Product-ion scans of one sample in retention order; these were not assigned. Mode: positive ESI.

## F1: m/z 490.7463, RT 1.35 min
84.080 = 4%
110.070 = 10%
116.070 = 13%
129.102 = 8%
176.119 = 2%
226.120 = 2%
229.154 = 4%
244.129 = 4%
245.130 = 3%
261.126 = 3%
303.156 = 3%
360.689 = 100%
361.190 = 41%
361.691 = 7%

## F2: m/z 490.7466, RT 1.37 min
84.080 = 4%
86.095 = 2%
110.071 = 11%
116.070 = 15%
129.102 = 10%
176.118 = 3%
229.157 = 4%
244.129 = 4%
245.133 = 2%
261.123 = 4%
303.156 = 2%
360.689 = 100%
361.190 = 45%
361.691 = 8%
488.251 = 2%

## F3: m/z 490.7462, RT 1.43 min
84.044 = 3%
84.081 = 4%
110.071 = 13%
116.071 = 15%
120.080 = 3%
129.103 = 11%
136.075 = 2%
176.119 = 3%
217.133 = 4%
229.155 = 5%
244.130 = 7%
245.129 = 6%
261.122 = 4%
341.181 = 4%
360.688 = 100%
361.190 = 43%
361.691 = 10%
488.251 = 4%

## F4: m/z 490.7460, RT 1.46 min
84.043 = 3%
84.081 = 4%
110.071 = 10%
116.070 = 12%
120.081 = 4%
129.102 = 11%
176.118 = 3%
217.135 = 3%
229.153 = 3%
244.129 = 6%
245.128 = 5%
261.125 = 4%
303.155 = 2%
341.184 = 5%
351.681 = 3%
360.688 = 100%
361.190 = 45%
361.690 = 9%
488.247 = 4%

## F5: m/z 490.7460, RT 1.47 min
84.044 = 3%
84.080 = 4%
110.071 = 11%
116.070 = 15%
120.080 = 3%
129.103 = 10%
176.117 = 2%
217.135 = 3%
226.119 = 3%
229.156 = 2%
235.119 = 3%
244.130 = 8%
245.130 = 3%
261.125 = 5%
341.183 = 5%
360.688 = 100%
361.189 = 43%
361.691 = 10%
488.251 = 5%

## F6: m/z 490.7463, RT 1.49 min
84.044 = 3%
84.080 = 2%
110.071 = 9%
116.071 = 13%
120.080 = 4%
129.102 = 7%
176.118 = 2%
217.133 = 3%
244.129 = 5%
245.130 = 5%
261.123 = 2%
341.184 = 4%
360.688 = 100%
361.190 = 39%
361.692 = 8%
488.251 = 3%

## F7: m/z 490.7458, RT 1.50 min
84.081 = 3%
110.071 = 8%
116.070 = 12%
120.080 = 3%
129.103 = 7%
176.120 = 2%
217.135 = 3%
244.129 = 6%
245.129 = 4%
261.125 = 3%
303.158 = 2%
341.184 = 4%
360.688 = 100%
361.189 = 42%
361.692 = 10%
488.251 = 3%

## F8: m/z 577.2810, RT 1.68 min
84.080 = 10%
98.062 = 6%
120.080 = 34%
129.102 = 20%
212.140 = 11%
216.099 = 9%
217.081 = 10%
217.132 = 27%
226.119 = 11%
234.109 = 10%
245.128 = 40%
246.137 = 6%
276.139 = 30%
299.209 = 7%
302.148 = 43%
303.155 = 10%
331.160 = 38%
428.212 = 42%
429.218 = 9%
513.288 = 7%
575.283 = 100%
577.283 = 81%

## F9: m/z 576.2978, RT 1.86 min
110.072 = 28%
120.080 = 18%
155.093 = 20%
207.123 = 9%
213.123 = 14%
217.120 = 34%
226.119 = 7%
235.119 = 20%
245.128 = 31%
249.098 = 7%
266.125 = 29%
314.170 = 100%
315.173 = 19%
331.161 = 22%
350.205 = 9%
363.177 = 16%
419.719 = 27%
420.221 = 14%
428.214 = 31%
468.247 = 9%
468.747 = 9%
576.296 = 56%

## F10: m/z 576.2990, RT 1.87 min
110.070 = 29%
120.080 = 23%
155.092 = 20%
207.123 = 10%
213.125 = 8%
217.086 = 7%
217.118 = 39%
226.120 = 9%
235.118 = 25%
245.128 = 19%
249.098 = 10%
266.124 = 27%
314.171 = 100%
315.172 = 17%
331.161 = 18%
363.177 = 14%
419.718 = 28%
420.218 = 17%
428.213 = 21%
468.245 = 15%
468.746 = 7%
576.297 = 54%

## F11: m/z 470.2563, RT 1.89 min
110.070 = 7%
123.090 = 7%
128.069 = 4%
130.049 = 5%
139.086 = 3%
147.078 = 12%
151.088 = 5%
153.138 = 9%
163.122 = 4%
181.097 = 4%
181.132 = 41%
182.134 = 4%
199.091 = 9%
209.127 = 14%
227.087 = 14%
229.100 = 3%
229.153 = 4%
244.129 = 100%
245.130 = 8%
452.247 = 5%
453.260 = 3%
468.287 = 4%

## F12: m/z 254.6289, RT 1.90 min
75.053 = 7%
84.044 = 100%
84.078 = 6%
85.046 = 4%
86.095 = 19%
110.072 = 71%
111.075 = 8%
120.079 = 11%
129.101 = 7%
138.065 = 5%
141.069 = 4%
143.114 = 8%
158.116 = 5%
166.065 = 4%
167.078 = 9%
169.061 = 5%
197.128 = 5%
199.115 = 7%
207.087 = 4%
227.113 = 37%
228.119 = 10%
232.119 = 6%

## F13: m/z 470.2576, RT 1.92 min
86.095 = 3%
110.070 = 5%
123.092 = 2%
128.071 = 2%
130.047 = 4%
139.086 = 2%
147.075 = 13%
151.087 = 5%
153.136 = 6%
181.099 = 3%
181.133 = 28%
199.092 = 5%
209.128 = 11%
210.133 = 3%
227.085 = 7%
229.102 = 4%
229.154 = 3%
244.129 = 100%
245.131 = 14%
452.247 = 7%
468.283 = 2%

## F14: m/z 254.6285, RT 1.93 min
84.044 = 56%
84.083 = 5%
86.097 = 18%
110.071 = 100%
111.066 = 7%
112.085 = 6%
120.081 = 7%
138.130 = 11%
141.067 = 13%
166.061 = 10%
167.083 = 10%
176.109 = 5%
192.117 = 5%
195.113 = 5%
199.112 = 7%
204.049 = 5%
209.106 = 12%
210.103 = 6%
213.117 = 7%
227.113 = 52%
251.149 = 7%
253.079 = 5%

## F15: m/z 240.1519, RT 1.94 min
83.064 = 6%
84.043 = 8%
86.095 = 88%
87.100 = 6%
110.071 = 100%
111.075 = 7%
116.068 = 8%
117.080 = 7%
120.079 = 6%
138.062 = 7%
145.083 = 7%
156.076 = 10%
166.059 = 18%
190.137 = 7%
197.140 = 11%
217.151 = 9%
221.124 = 6%
223.151 = 16%
225.121 = 9%
229.154 = 16%
234.122 = 24%
235.119 = 21%

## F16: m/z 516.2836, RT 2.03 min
86.096 = 45%
87.098 = 3%
118.086 = 4%
129.102 = 4%
171.112 = 26%
175.107 = 15%
288.191 = 100%
289.194 = 14%
290.197 = 2%
345.178 = 2%

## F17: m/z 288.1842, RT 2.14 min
84.041 = 7%
86.094 = 100%
87.098 = 6%
106.047 = 2%
110.065 = 2%
118.082 = 10%
120.077 = 13%
129.098 = 10%
130.061 = 24%
143.114 = 6%
157.093 = 3%
171.108 = 16%
175.104 = 26%
176.108 = 3%
195.109 = 2%
217.082 = 3%
217.128 = 5%
245.125 = 3%
288.185 = 4%

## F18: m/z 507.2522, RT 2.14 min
84.078 = 9%
110.068 = 43%
111.070 = 3%
120.077 = 3%
129.099 = 11%
130.082 = 3%
147.108 = 4%
155.089 = 3%
217.128 = 3%
226.148 = 4%
240.128 = 3%
244.159 = 32%
245.162 = 4%
248.143 = 3%
266.154 = 10%
371.678 = 4%
377.183 = 5%
385.676 = 3%
395.191 = 3%
420.203 = 3%
498.248 = 3%
507.252 = 100%

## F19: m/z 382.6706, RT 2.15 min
84.041 = 21%
84.077 = 14%
102.051 = 17%
110.067 = 29%
120.076 = 10%
147.107 = 15%
167.075 = 41%
185.084 = 15%
195.068 = 31%
196.053 = 34%
213.078 = 10%
217.122 = 22%
244.156 = 100%
245.158 = 14%
259.065 = 25%
266.114 = 11%
277.074 = 10%
315.141 = 11%
341.668 = 31%
342.170 = 12%
350.671 = 11%
363.164 = 21%

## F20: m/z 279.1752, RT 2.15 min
84.041 = 5%
84.077 = 38%
86.093 = 25%
101.104 = 2%
116.066 = 100%
117.067 = 4%
129.097 = 66%
130.100 = 6%
183.139 = 4%
185.158 = 3%
197.159 = 2%
199.145 = 2%
208.150 = 4%
210.152 = 4%
212.131 = 5%
213.115 = 2%
213.152 = 3%
227.132 = 2%
230.141 = 30%
231.144 = 4%
256.156 = 11%
270.169 = 4%

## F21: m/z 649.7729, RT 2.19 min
101.063 = 5%
110.062 = 9%
155.081 = 6%
193.096 = 9%
207.109 = 7%
217.103 = 37%
221.087 = 20%
235.102 = 14%
266.107 = 7%
285.082 = 18%
310.120 = 7%
314.149 = 100%
315.153 = 15%
349.136 = 9%
363.151 = 9%
388.141 = 6%
413.133 = 14%
493.203 = 22%
493.703 = 10%
541.727 = 14%
542.227 = 8%
649.773 = 79%

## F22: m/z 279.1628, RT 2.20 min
84.037 = 8%
84.073 = 40%
86.088 = 31%
116.060 = 100%
117.062 = 4%
120.069 = 13%
129.091 = 62%
130.092 = 3%
139.075 = 5%
181.118 = 4%
183.134 = 4%
185.149 = 4%
195.098 = 5%
208.142 = 3%
210.141 = 4%
212.125 = 5%
228.149 = 4%
230.131 = 30%
232.098 = 3%
256.144 = 10%
263.149 = 3%
270.159 = 5%

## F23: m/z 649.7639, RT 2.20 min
110.062 = 9%
155.078 = 5%
193.092 = 8%
207.106 = 6%
217.100 = 41%
221.084 = 21%
235.098 = 16%
266.101 = 9%
285.077 = 19%
310.115 = 7%
314.144 = 100%
315.147 = 16%
349.131 = 10%
363.146 = 8%
388.136 = 8%
413.124 = 13%
493.195 = 22%
493.696 = 11%
541.717 = 13%
542.219 = 7%
617.766 = 6%
649.764 = 85%

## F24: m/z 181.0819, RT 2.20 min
84.036 = 2%
125.060 = 16%
126.062 = 1%
153.052 = 1%
153.087 = 3%
181.082 = 100%

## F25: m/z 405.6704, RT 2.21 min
84.036 = 5%
84.072 = 6%
86.087 = 3%
91.045 = 8%
101.060 = 3%
119.037 = 8%
120.069 = 7%
129.089 = 14%
130.036 = 5%
136.062 = 100%
137.065 = 10%
147.029 = 13%
147.062 = 13%
181.079 = 13%
227.081 = 4%
240.111 = 3%
244.105 = 44%
245.107 = 7%
292.100 = 6%
391.159 = 8%
397.157 = 3%
405.669 = 4%

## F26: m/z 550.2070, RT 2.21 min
86.087 = 10%
110.060 = 56%
111.062 = 3%
137.057 = 22%
147.062 = 5%
165.050 = 16%
173.111 = 9%
183.058 = 3%
193.042 = 12%
201.103 = 7%
209.083 = 3%
227.091 = 21%
234.085 = 11%
314.175 = 3%
347.158 = 5%
415.169 = 3%
443.160 = 8%
461.170 = 4%
532.199 = 100%
533.201 = 28%
534.204 = 4%
550.207 = 45%

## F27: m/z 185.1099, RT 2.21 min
84.072 = 1%
86.087 = 32%
87.088 = 2%
98.049 = 1%
98.088 = 1%
101.062 = 2%
110.011 = 1%
112.100 = 10%
114.078 = 6%
128.045 = 2%
137.025 = 1%
139.105 = 1%
140.093 = 25%
141.096 = 3%
146.032 = 1%
153.029 = 1%
157.118 = 7%
158.121 = 2%
185.110 = 100%

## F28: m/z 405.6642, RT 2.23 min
84.034 = 7%
84.071 = 12%
86.086 = 14%
91.043 = 13%
101.059 = 4%
110.059 = 5%
119.035 = 10%
120.067 = 23%
129.088 = 19%
130.034 = 8%
136.060 = 100%
137.063 = 9%
147.026 = 11%
147.060 = 17%
180.055 = 8%
181.077 = 13%
227.078 = 4%
233.138 = 11%
240.108 = 5%
244.101 = 43%
245.102 = 4%
391.152 = 6%

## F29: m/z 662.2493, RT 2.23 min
110.058 = 4%
130.034 = 5%
147.060 = 12%
166.042 = 4%
176.062 = 18%
204.055 = 3%
221.077 = 57%
222.081 = 6%
223.057 = 8%
244.101 = 75%
245.106 = 9%
249.069 = 59%
250.072 = 7%
278.094 = 7%
306.084 = 49%
307.087 = 5%
314.135 = 5%
391.166 = 15%
419.155 = 30%
420.159 = 7%
660.266 = 4%
662.250 = 100%

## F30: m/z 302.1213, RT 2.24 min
84.033 = 71%
86.085 = 17%
98.047 = 15%
101.057 = 11%
102.042 = 11%
110.056 = 13%
115.072 = 10%
130.033 = 74%
132.063 = 14%
136.058 = 87%
137.056 = 13%
147.058 = 40%
159.071 = 37%
169.111 = 33%
197.103 = 100%
198.105 = 13%
215.101 = 18%
227.073 = 40%
233.099 = 43%
244.098 = 81%
261.090 = 34%
287.100 = 20%

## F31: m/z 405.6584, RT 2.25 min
84.034 = 7%
84.070 = 19%
86.085 = 23%
91.043 = 12%
110.054 = 11%
119.034 = 12%
120.065 = 37%
129.086 = 23%
130.034 = 7%
134.055 = 8%
136.058 = 100%
137.061 = 10%
147.025 = 9%
147.057 = 13%
148.040 = 6%
180.052 = 6%
181.074 = 8%
233.135 = 25%
244.097 = 40%
245.099 = 8%
261.124 = 11%
391.149 = 6%

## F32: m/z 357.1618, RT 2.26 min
84.032 = 62%
84.069 = 46%
86.084 = 100%
102.040 = 30%
115.070 = 28%
129.083 = 96%
130.030 = 29%
148.039 = 92%
181.108 = 8%
183.122 = 10%
197.100 = 8%
198.095 = 16%
210.131 = 10%
213.116 = 26%
226.086 = 85%
227.111 = 16%
228.138 = 14%
261.107 = 20%
322.129 = 10%
325.178 = 8%
339.154 = 42%
342.201 = 19%

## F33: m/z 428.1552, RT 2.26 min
84.032 = 24%
86.084 = 29%
101.056 = 22%
110.055 = 62%
155.071 = 12%
166.038 = 17%
183.123 = 24%
199.080 = 13%
211.114 = 14%
217.087 = 50%
235.085 = 12%
241.077 = 13%
252.044 = 14%
266.086 = 18%
269.068 = 47%
296.118 = 25%
302.102 = 13%
314.126 = 18%
316.141 = 14%
363.126 = 16%
380.117 = 100%
397.109 = 21%

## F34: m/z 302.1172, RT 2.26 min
84.032 = 39%
84.068 = 18%
86.084 = 100%
116.054 = 18%
127.104 = 13%
129.083 = 8%
130.030 = 35%
136.056 = 48%
147.055 = 15%
157.111 = 8%
159.068 = 9%
169.109 = 24%
183.089 = 24%
187.080 = 18%
197.100 = 61%
198.102 = 11%
215.097 = 17%
227.071 = 24%
233.095 = 24%
244.094 = 65%
261.086 = 16%
287.099 = 10%

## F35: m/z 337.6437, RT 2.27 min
84.067 = 51%
86.083 = 10%
91.040 = 4%
101.091 = 4%
110.053 = 11%
116.052 = 100%
117.055 = 4%
120.062 = 18%
129.081 = 25%
136.054 = 52%
155.093 = 6%
181.104 = 18%
182.101 = 7%
183.084 = 6%
183.118 = 8%
200.107 = 4%
233.090 = 7%
244.129 = 7%
261.082 = 9%
281.151 = 8%
282.136 = 5%
299.160 = 31%

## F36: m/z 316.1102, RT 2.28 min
86.081 = 8%
104.035 = 18%
112.067 = 17%
112.092 = 8%
141.078 = 6%
155.091 = 9%
169.104 = 6%
183.092 = 17%
183.114 = 5%
188.061 = 19%
195.042 = 5%
197.094 = 10%
200.116 = 19%
201.088 = 36%
202.091 = 5%
213.051 = 13%
227.074 = 9%
229.114 = 36%
255.064 = 9%
272.088 = 100%
273.089 = 10%
314.153 = 6%

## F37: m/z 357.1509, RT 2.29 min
84.029 = 40%
84.065 = 50%
86.081 = 100%
102.037 = 21%
110.052 = 16%
115.067 = 18%
116.049 = 9%
120.060 = 12%
129.079 = 81%
130.027 = 21%
148.034 = 49%
174.035 = 11%
183.118 = 11%
210.127 = 9%
213.111 = 13%
226.079 = 54%
228.128 = 9%
244.122 = 14%
261.099 = 12%
263.060 = 9%
339.142 = 19%
342.189 = 11%

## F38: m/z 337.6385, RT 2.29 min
84.029 = 7%
84.066 = 9%
86.081 = 3%
110.052 = 3%
115.066 = 3%
116.050 = 14%
120.059 = 4%
129.078 = 4%
130.027 = 16%
136.052 = 16%
143.093 = 74%
144.095 = 5%
147.051 = 20%
171.083 = 16%
227.063 = 11%
233.088 = 18%
234.089 = 2%
244.087 = 100%
245.089 = 10%
261.078 = 16%
268.118 = 4%
299.157 = 4%

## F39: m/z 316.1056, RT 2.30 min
84.028 = 6%
86.080 = 6%
104.033 = 17%
112.065 = 11%
120.058 = 4%
129.078 = 6%
130.025 = 5%
183.089 = 11%
183.114 = 5%
188.059 = 21%
195.040 = 5%
200.113 = 13%
201.086 = 13%
202.053 = 6%
213.047 = 11%
227.069 = 7%
229.112 = 37%
230.116 = 4%
255.061 = 7%
272.084 = 100%
273.087 = 12%
292.109 = 4%

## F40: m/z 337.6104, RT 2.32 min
84.027 = 7%
115.062 = 2%
120.056 = 2%
130.023 = 16%
136.048 = 9%
143.089 = 69%
144.091 = 4%
147.046 = 20%
171.078 = 15%
227.056 = 12%
233.081 = 18%
234.084 = 2%
244.079 = 100%
245.082 = 9%
261.070 = 13%
268.112 = 4%

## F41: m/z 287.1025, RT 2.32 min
86.079 = 4%
112.064 = 13%
113.048 = 4%
116.047 = 100%
117.050 = 5%
120.056 = 12%
127.061 = 8%
142.068 = 35%
155.050 = 6%
156.063 = 4%
157.076 = 6%
169.073 = 11%
186.097 = 14%
197.063 = 3%
214.087 = 59%
215.089 = 6%
217.087 = 2%
263.085 = 2%

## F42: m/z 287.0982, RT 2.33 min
86.078 = 5%
98.038 = 2%
111.067 = 2%
112.061 = 14%
113.044 = 2%
115.060 = 3%
116.045 = 100%
117.048 = 3%
120.054 = 15%
127.058 = 11%
142.066 = 36%
155.047 = 12%
156.060 = 8%
157.072 = 3%
169.071 = 17%
186.095 = 23%
197.060 = 8%
214.083 = 55%
215.086 = 6%
217.088 = 2%

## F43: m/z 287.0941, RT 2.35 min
86.076 = 13%
87.080 = 5%
110.045 = 16%
112.059 = 13%
113.043 = 6%
116.043 = 100%
117.045 = 5%
120.053 = 16%
127.058 = 11%
142.064 = 36%
155.048 = 5%
156.041 = 4%
156.062 = 6%
157.073 = 8%
169.067 = 14%
186.091 = 22%
197.055 = 7%
214.080 = 61%
215.081 = 5%
217.087 = 4%
232.085 = 4%
251.091 = 3%

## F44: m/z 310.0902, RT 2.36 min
84.059 = 15%
86.074 = 2%
101.081 = 2%
104.027 = 87%
105.030 = 3%
106.023 = 3%
116.042 = 5%
120.051 = 17%
129.070 = 10%
130.053 = 8%
147.076 = 16%
181.055 = 2%
199.068 = 2%
217.079 = 16%
226.099 = 9%
244.105 = 100%
245.070 = 14%
245.104 = 10%
279.048 = 2%
286.096 = 9%
300.098 = 2%

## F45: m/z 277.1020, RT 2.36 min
84.024 = 30%
84.060 = 8%
86.075 = 100%
87.077 = 4%
98.035 = 6%
115.057 = 7%
120.051 = 10%
129.069 = 4%
130.017 = 36%
147.040 = 14%
166.046 = 6%
169.092 = 16%
181.090 = 4%
183.104 = 23%
190.093 = 4%
197.080 = 11%
211.092 = 53%
212.093 = 5%
215.087 = 4%
227.046 = 19%
244.068 = 36%
245.070 = 4%

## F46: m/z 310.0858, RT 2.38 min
84.022 = 4%
84.058 = 14%
86.073 = 3%
104.025 = 85%
106.020 = 3%
116.040 = 12%
120.049 = 19%
129.068 = 10%
130.051 = 10%
147.074 = 18%
151.046 = 3%
199.063 = 4%
217.077 = 16%
218.081 = 3%
226.094 = 8%
238.068 = 5%
244.102 = 100%
245.067 = 13%
245.101 = 9%
279.046 = 6%
286.089 = 7%
300.091 = 3%

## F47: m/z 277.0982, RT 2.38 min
84.022 = 28%
84.058 = 7%
86.074 = 100%
101.044 = 4%
107.021 = 4%
115.055 = 5%
120.049 = 12%
129.067 = 3%
130.015 = 23%
136.039 = 5%
147.037 = 11%
166.043 = 9%
169.090 = 7%
183.101 = 20%
190.088 = 4%
197.076 = 13%
211.088 = 45%
212.092 = 6%
227.044 = 15%
244.064 = 30%
245.069 = 5%
264.135 = 3%

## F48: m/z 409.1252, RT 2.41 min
83.036 = 18%
84.058 = 2%
86.071 = 19%
120.044 = 2%
129.065 = 2%
139.082 = 76%
140.085 = 7%
153.057 = 5%
167.069 = 54%
168.071 = 5%
169.084 = 4%
195.056 = 100%
196.058 = 8%
197.069 = 4%
199.122 = 12%
211.081 = 2%
215.076 = 31%
216.078 = 3%
227.109 = 7%
295.080 = 3%
298.091 = 7%
359.088 = 2%

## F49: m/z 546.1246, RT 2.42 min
86.069 = 4%
116.035 = 16%
136.033 = 37%
143.074 = 11%
171.060 = 7%
183.093 = 8%
211.079 = 8%
215.073 = 10%
233.057 = 46%
234.060 = 7%
261.043 = 78%
262.046 = 13%
268.083 = 16%
279.048 = 11%
286.088 = 36%
287.090 = 5%
376.071 = 100%
377.075 = 20%
385.126 = 3%
403.110 = 4%
431.097 = 6%
546.125 = 4%

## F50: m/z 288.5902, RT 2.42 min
83.035 = 4%
86.070 = 26%
93.016 = 2%
95.031 = 4%
110.037 = 100%
111.040 = 6%
116.035 = 73%
117.037 = 4%
138.023 = 3%
161.060 = 3%
178.079 = 27%
179.081 = 2%
183.094 = 3%
206.066 = 4%
211.079 = 2%
223.087 = 40%
224.089 = 5%
251.073 = 41%
252.075 = 5%

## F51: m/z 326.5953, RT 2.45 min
84.016 = 7%
86.067 = 34%
101.038 = 2%
115.047 = 3%
130.006 = 14%
147.027 = 24%
169.076 = 22%
183.087 = 3%
185.102 = 42%
186.105 = 4%
191.082 = 4%
197.062 = 16%
198.061 = 2%
211.072 = 4%
213.088 = 17%
227.026 = 15%
244.047 = 100%
245.050 = 10%
310.109 = 13%
311.110 = 2%

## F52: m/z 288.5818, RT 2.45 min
83.032 = 3%
86.067 = 26%
93.013 = 3%
95.028 = 3%
110.034 = 100%
111.036 = 6%
116.031 = 80%
117.034 = 3%
138.019 = 4%
161.054 = 4%
178.074 = 23%
179.076 = 2%
183.088 = 3%
206.060 = 3%
211.073 = 2%
223.080 = 42%
224.083 = 4%
251.066 = 52%
252.067 = 6%

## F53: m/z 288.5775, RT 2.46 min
83.031 = 3%
86.066 = 23%
93.012 = 2%
95.027 = 3%
110.032 = 100%
111.035 = 5%
116.029 = 72%
117.033 = 3%
138.017 = 5%
161.052 = 3%
178.071 = 22%
179.073 = 2%
183.085 = 2%
206.056 = 3%
211.070 = 2%
223.077 = 40%
224.079 = 4%
251.062 = 46%
252.064 = 6%

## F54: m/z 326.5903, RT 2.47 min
84.015 = 7%
86.066 = 36%
87.068 = 2%
115.045 = 3%
130.003 = 12%
147.024 = 21%
169.074 = 22%
183.084 = 3%
185.100 = 41%
186.101 = 4%
191.080 = 4%
197.059 = 15%
198.060 = 3%
211.069 = 4%
213.084 = 17%
227.023 = 16%
244.043 = 100%
245.046 = 11%
310.104 = 15%
311.105 = 2%

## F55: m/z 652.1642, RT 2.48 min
86.065 = 3%
130.002 = 5%
147.022 = 16%
169.071 = 14%
185.097 = 10%
197.056 = 9%
211.067 = 2%
213.082 = 10%
227.020 = 4%
244.040 = 100%
245.042 = 11%
310.099 = 10%
381.146 = 4%
409.132 = 16%
410.134 = 4%
440.090 = 36%
441.092 = 8%
652.164 = 17%

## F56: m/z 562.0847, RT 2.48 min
104.014 = 12%
130.038 = 10%
141.014 = 3%
157.039 = 2%
175.043 = 8%
185.024 = 11%
203.028 = 7%
229.071 = 100%
230.073 = 12%
316.017 = 9%
334.021 = 2%
360.063 = 14%
361.066 = 3%
562.084 = 3%

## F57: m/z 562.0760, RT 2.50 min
104.013 = 11%
130.036 = 9%
141.012 = 4%
175.041 = 7%
185.022 = 10%
203.025 = 6%
229.067 = 100%
230.027 = 3%
230.070 = 11%
244.037 = 2%
316.012 = 9%
334.017 = 2%
360.057 = 15%
361.060 = 3%
562.078 = 3%

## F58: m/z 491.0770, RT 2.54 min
86.059 = 2%
120.029 = 7%
136.018 = 19%
154.008 = 4%
217.041 = 4%
229.057 = 100%
230.060 = 11%
235.045 = 9%
245.024 = 30%
246.027 = 6%
263.029 = 6%
344.034 = 4%

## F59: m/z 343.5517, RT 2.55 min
86.058 = 13%
112.038 = 13%
116.019 = 4%
120.027 = 10%
127.030 = 10%
142.035 = 40%
155.013 = 9%
156.026 = 19%
157.039 = 6%
169.033 = 15%
183.068 = 7%
185.085 = 7%
186.053 = 14%
197.018 = 9%
213.065 = 4%
214.036 = 36%
215.040 = 4%
217.037 = 5%
229.054 = 100%
230.057 = 10%
243.025 = 6%
311.049 = 11%

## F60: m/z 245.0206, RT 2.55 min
86.060 = 1%
98.016 = 4%
99.017 = 1%
103.009 = 2%
105.020 = 1%
120.028 = 34%
121.030 = 4%
125.984 = 1%
130.993 = 2%
137.012 = 2%
148.010 = 2%
152.998 = 5%
154.006 = 42%
155.008 = 2%
172.036 = 8%
197.040 = 1%
217.037 = 13%
228.003 = 1%
245.021 = 100%

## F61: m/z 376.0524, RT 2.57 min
86.057 = 6%
120.026 = 34%
121.027 = 2%
132.041 = 2%
183.066 = 2%
185.079 = 3%
217.035 = 22%
229.050 = 100%
230.052 = 9%
245.017 = 18%
246.022 = 3%
279.044 = 2%
376.050 = 28%

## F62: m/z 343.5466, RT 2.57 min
86.057 = 25%
112.035 = 23%
116.018 = 16%
120.026 = 16%
127.029 = 13%
132.040 = 8%
140.018 = 5%
142.032 = 34%
154.026 = 5%
155.011 = 11%
156.024 = 21%
169.031 = 19%
183.065 = 5%
185.076 = 6%
186.049 = 21%
197.013 = 8%
214.032 = 41%
217.037 = 5%
229.050 = 100%
230.054 = 11%
243.021 = 9%
311.038 = 9%

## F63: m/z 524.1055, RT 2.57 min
86.057 = 13%
116.018 = 28%
120.025 = 5%
169.057 = 66%
170.058 = 6%
185.080 = 20%
197.039 = 100%
198.042 = 12%
213.062 = 23%
215.040 = 8%
229.051 = 5%
263.019 = 7%
310.072 = 38%
311.073 = 6%
312.050 = 90%
313.053 = 16%
326.060 = 6%
381.113 = 11%
409.095 = 29%
410.096 = 7%
425.083 = 5%
524.099 = 6%

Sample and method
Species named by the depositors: Escherichia coli
Acquired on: maXis 4G
Medium: tryptic soy broth
Material: culture supernatant
Extract: solid-phase extraction, methanol eluate
Project: AMG Bloom Attack
Keywords: bacteria, cultures, bloom
MassIVE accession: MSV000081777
